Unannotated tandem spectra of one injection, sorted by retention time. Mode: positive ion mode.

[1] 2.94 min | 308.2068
high (>30%)	57.031 / 58.982 / 100.997 / 121.027 / 122.041 / 129.033
mid (10-30%)	72.991 / 91.052 / 99.128 / 159.184 / 214.027 / 236.116 / 248.021 / 248.885 / 290.203
low (<10%)	84.053 / 125.025 / 128.041 / 132.919 / 156.970 / 213.202 / 217.024 / 218.951 / 230.245 / 249.240 / 251.075 / 261.790 / 264.092

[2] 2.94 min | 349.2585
high (>30%)	146.991
mid (10-30%)	56.918 / 148.900 / 228.928 / 331.307
low (<10%)	59.088 / 95.049 / 99.022 / 113.113 / 119.096 / 121.086 / 124.990 / 135.037 / 162.978 / 164.106 / 165.071 / 175.039 / 177.020 / 213.161 / 231.865 / 242.761 / 261.186 / 273.089 / 274.885 / 288.814 / 290.257 / 306.862 / 320.961

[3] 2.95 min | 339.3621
high (>30%)	56.931
mid (10-30%)	54.903 / 69.031 / 71.091 / 86.117 / 98.895 / 109.026 / 111.100 / 121.039 / 123.151 / 125.141 / 135.034 / 136.898 / 171.084 / 183.170 / 219.279 / 227.063 / 228.146 / 229.292 / 247.066 / 250.902 / 257.081 / 261.320 / 265.023 / 279.110 / 320.993 / 321.375 / 322.243

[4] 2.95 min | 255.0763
high (>30%)	57.033 / 69.018 / 95.113 / 97.091 / 98.960 / 109.045 / 123.048 / 141.957 / 237.178
mid (10-30%)	42.945 / 54.980 / 81.015 / 85.102 / 107.105 / 111.142 / 114.024 / 121.152 / 125.055 / 135.032 / 137.170 / 139.072 / 145.022 / 171.136 / 181.110 / 185.091 / 195.097 / 199.086 / 227.182

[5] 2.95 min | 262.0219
high (>30%)	54.915 / 57.042 / 85.026 / 93.024 / 95.091 / 101.054 / 104.947 / 107.030 / 109.128 / 119.138 / 121.109 / 123.009 / 135.048 / 147.117 / 149.095 / 151.071 / 159.095 / 161.039 / 162.013 / 162.847 / 163.195 / 164.973 / 172.963 / 189.018 / 217.012 / 217.842 / 245.054
mid (10-30%)	192.805

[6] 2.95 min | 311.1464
high (>30%)	221.080 / 225.031 / 239.014
mid (10-30%)	73.006 / 91.032
low (<10%)	56.953 / 68.968 / 226.993

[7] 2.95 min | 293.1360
high (>30%)	101.050
mid (10-30%)	59.003 / 149.050 / 275.269
low (<10%)	71.048 / 83.016 / 121.145 / 123.156 / 135.044 / 152.913 / 158.990 / 173.216 / 179.075 / 218.900 / 222.062 / 233.155 / 236.965 / 239.055 / 247.141 / 257.081 / 265.057

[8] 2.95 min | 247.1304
high (>30%)	57.005 / 115.058 / 121.130 / 176.942 / 223.871 / 224.181 / 247.129
mid (10-30%)	44.904 / 55.084 / 58.936 / 67.089 / 68.906 / 80.902 / 100.070 / 109.070 / 118.990 / 123.032 / 131.088 / 133.075 / 135.033 / 159.068 / 161.060 / 163.027 / 173.114 / 186.972 / 204.920 / 218.998 / 228.928

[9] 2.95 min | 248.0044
high (>30%)	56.995 / 129.154 / 130.096 / 148.879 / 163.910 / 204.121 / 219.953 / 224.930 / 230.057
mid (10-30%)	68.987 / 69.924 / 70.993 / 106.881 / 108.024 / 108.982 / 110.899 / 114.120 / 119.993 / 144.040 / 144.992 / 162.044 / 162.948 / 166.998 / 174.034 / 192.027 / 202.183 / 205.185 / 217.745

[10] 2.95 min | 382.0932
high (>30%)	164.041 / 241.018
mid (10-30%)	58.986 / 100.912 / 123.050 / 196.946 / 213.008 / 258.773 / 259.211 / 335.354 / 364.172
low (<10%)	70.032 / 86.026 / 91.035 / 115.106 / 165.053 / 194.214 / 224.860 / 231.149 / 263.148 / 264.178 / 269.950 / 272.052 / 283.041 / 284.269 / 317.937 / 336.887 / 337.968

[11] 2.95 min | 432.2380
high (>30%)	71.045 / 98.970 / 119.046 / 148.952
mid (10-30%)	56.988 / 85.090 / 210.860 / 415.207
low (<10%)	74.976 / 109.127 / 119.897 / 132.837 / 134.996 / 136.128 / 163.911 / 191.082 / 203.150 / 209.078 / 213.029 / 222.062 / 344.862 / 361.962 / 373.024 / 377.707 / 378.914 / 391.013 / 414.777 / 416.270

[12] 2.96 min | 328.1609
high (>30%)	220.997 / 225.003 / 238.955
mid (10-30%)	99.060
low (<10%)	56.919 / 72.987 / 91.004 / 100.053 / 154.087 / 212.075 / 226.918 / 243.057

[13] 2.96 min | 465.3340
high (>30%)	73.040 / 359.869 / 362.083 / 431.982
mid (10-30%)	91.023 / 95.030 / 123.161 / 149.087 / 166.948 / 172.215 / 193.049 / 206.018 / 231.103 / 267.038 / 293.200 / 341.810 / 354.312 / 360.886 / 361.209 / 374.061 / 375.016 / 405.161 / 411.141 / 431.399 / 437.174
low (<10%)	275.003 / 364.189 / 366.245

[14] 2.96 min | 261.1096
high (>30%)	56.992 / 95.017 / 106.944 / 113.132 / 133.059 / 148.948 / 158.965 / 159.962 / 160.842 / 173.172 / 183.033 / 203.247 / 215.870 / 216.200 / 218.851 / 243.215
mid (10-30%)	54.948 / 69.084 / 91.079 / 105.107 / 121.114 / 141.158 / 145.092 / 154.922 / 187.014 / 201.152 / 205.189 / 214.041

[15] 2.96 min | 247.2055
high (>30%)	56.901 / 114.988 / 116.031 / 131.073 / 133.017 / 135.060 / 145.078 / 189.052 / 205.210 / 223.923 / 229.148
mid (10-30%)	59.045 / 69.896 / 73.100 / 82.988 / 95.008 / 96.930 / 100.136 / 108.912 / 118.946 / 121.091 / 123.073 / 149.158 / 163.109 / 177.120 / 187.093 / 200.910 / 219.045

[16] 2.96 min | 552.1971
high (>30%)	149.011 / 221.042 / 222.117 / 223.071 / 225.048 / 227.028 / 239.016 / 240.051 / 241.096 / 295.149 / 297.050 / 298.995 / 301.027 / 370.961
mid (10-30%)	73.029 / 166.922 / 225.902 / 283.008 / 296.053 / 299.987 / 357.038 / 369.190 / 370.217 / 371.293
low (<10%)	91.106 / 169.071 / 285.106 / 354.991

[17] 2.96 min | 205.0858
high (>30%)	44.929 / 56.997 / 66.988 / 73.055 / 81.003 / 91.053 / 93.084 / 105.001 / 107.143 / 109.090 / 111.105 / 119.036 / 120.945 / 123.113 / 133.074 / 137.081 / 147.027 / 149.065 / 151.078 / 161.080 / 164.995 / 189.144
mid (10-30%)	59.024 / 68.991 / 135.154 / 145.190 / 179.068 / 192.156

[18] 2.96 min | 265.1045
high (>30%)	55.020 / 57.036 / 68.979 / 80.981 / 95.042 / 109.031 / 111.118 / 121.137 / 135.005 / 151.070 / 159.095 / 177.216 / 228.869 / 246.991
mid (10-30%)	83.108 / 84.982 / 93.106 / 113.036 / 125.056 / 128.922 / 148.971 / 163.086 / 203.028 / 205.182 / 209.043 / 223.978 / 229.181 / 237.081

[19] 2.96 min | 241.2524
high (>30%)	54.961 / 56.982 / 68.984 / 71.073 / 81.049 / 83.083 / 85.016 / 93.003 / 95.084 / 96.949 / 105.041 / 109.050 / 111.037 / 156.985 / 158.949 / 170.955 / 197.000 / 212.997 / 223.102
mid (10-30%)	86.090 / 121.094 / 122.918 / 125.134 / 137.141 / 140.848 / 180.980 / 185.015 / 195.043

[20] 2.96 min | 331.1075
high (>30%)	98.992 / 108.030
mid (10-30%)	176.893 / 228.935
low (<10%)	54.943 / 57.003 / 72.967 / 81.064 / 83.038 / 91.068 / 95.123 / 108.986 / 117.138 / 120.989 / 123.088 / 133.049 / 148.967 / 157.060 / 171.168 / 175.204 / 202.994 / 210.991 / 224.048 / 238.210 / 243.119 / 270.853 / 271.188 / 313.233

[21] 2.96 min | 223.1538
high (>30%)	148.989
mid (10-30%)	73.022 / 74.934 / 91.016 / 93.036
low (<10%)	56.994 / 74.098 / 92.021 / 95.061 / 109.116 / 121.091 / 177.039 / 204.954 / 209.011

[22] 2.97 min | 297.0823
high (>30%)	226.081 / 227.031 / 227.965
mid (10-30%)	57.065 / 72.963 / 73.942 / 75.035 / 80.922 / 90.934 / 92.066 / 224.881 / 225.265 / 262.932 / 280.320 / 282.022 / 284.100
low (<10%)	82.938 / 93.065 / 98.092 / 98.969 / 133.023 / 184.067 / 216.177 / 228.952 / 229.911 / 230.227 / 270.082 / 283.206

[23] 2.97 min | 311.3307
high (>30%)	220.998 / 239.085
mid (10-30%)	72.920 / 91.028 / 224.965
low (<10%)	56.944 / 70.983 / 227.034 / 293.171

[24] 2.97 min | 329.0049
high (>30%)	91.020 / 98.977 / 148.977
mid (10-30%)	137.030 / 240.879 / 277.119
low (<10%)	82.922 / 85.931 / 94.922 / 109.016 / 121.048 / 125.128 / 131.162 / 135.072 / 150.979 / 153.170 / 179.143 / 183.153 / 192.118 / 201.107 / 220.953 / 223.117 / 225.060 / 225.993 / 227.273 / 239.141 / 252.255 / 267.131

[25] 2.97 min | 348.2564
high (>30%)	56.915 / 99.075 / 119.960 / 143.071 / 147.098 / 171.077 / 209.083 / 230.130 / 332.181
mid (10-30%)	58.974 / 70.972 / 80.991 / 83.004 / 87.078 / 105.072 / 120.994 / 127.006 / 133.059 / 148.040 / 148.947 / 197.051 / 201.952 / 210.202 / 215.152 / 217.056 / 218.200 / 229.105 / 322.219

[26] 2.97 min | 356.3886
high (>30%)	73.032 / 91.081 / 286.080
mid (10-30%)	56.983 / 73.983 / 92.123 / 111.018 / 205.168 / 285.049
low (<10%)	59.084 / 71.074 / 92.904 / 94.897 / 102.972 / 113.887 / 123.067 / 127.964 / 161.049 / 175.115 / 187.012 / 198.951 / 217.263 / 227.939 / 243.184 / 249.140 / 269.789 / 273.238 / 301.142

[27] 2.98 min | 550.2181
high (>30%)	149.912 / 221.039 / 222.047 / 222.939 / 223.265 / 224.071 / 224.963 / 226.000 / 227.052 / 239.077 / 239.857 / 240.184 / 240.886 / 241.247 / 242.015 / 295.177 / 298.059 / 299.923 / 355.903 / 370.038
mid (10-30%)	167.069 / 167.914 / 228.117 / 296.093 / 297.142 / 299.083 / 300.854 / 370.783

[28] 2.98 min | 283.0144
high (>30%)	88.075 / 142.082
mid (10-30%)	54.930

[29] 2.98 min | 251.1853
high (>30%)	56.945 / 58.943 / 101.013 / 148.944 / 195.994 / 235.104
mid (10-30%)	59.935 / 120.993 / 140.028 / 150.001 / 193.207 / 224.047 / 229.134 / 234.120
low (<10%)	83.091 / 95.933 / 99.066 / 103.109 / 124.043 / 146.881 / 154.119 / 163.049 / 178.963 / 208.188 / 209.872 / 216.130 / 242.102 / 247.116

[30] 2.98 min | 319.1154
high (>30%)	98.926 / 120.956
mid (10-30%)	88.937 / 97.034 / 105.048 / 123.142 / 135.014 / 149.071 / 158.969 / 161.079 / 163.037 / 176.998 / 185.126 / 197.040 / 203.031 / 258.963 / 283.052 / 301.065 / 308.933
low (<10%)	207.213 / 218.979 / 225.052 / 233.098 / 240.882 / 245.071 / 273.212 / 274.903 / 291.227

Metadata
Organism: Homo sapiens
Acquired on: Orbitrap Eclipse
Sample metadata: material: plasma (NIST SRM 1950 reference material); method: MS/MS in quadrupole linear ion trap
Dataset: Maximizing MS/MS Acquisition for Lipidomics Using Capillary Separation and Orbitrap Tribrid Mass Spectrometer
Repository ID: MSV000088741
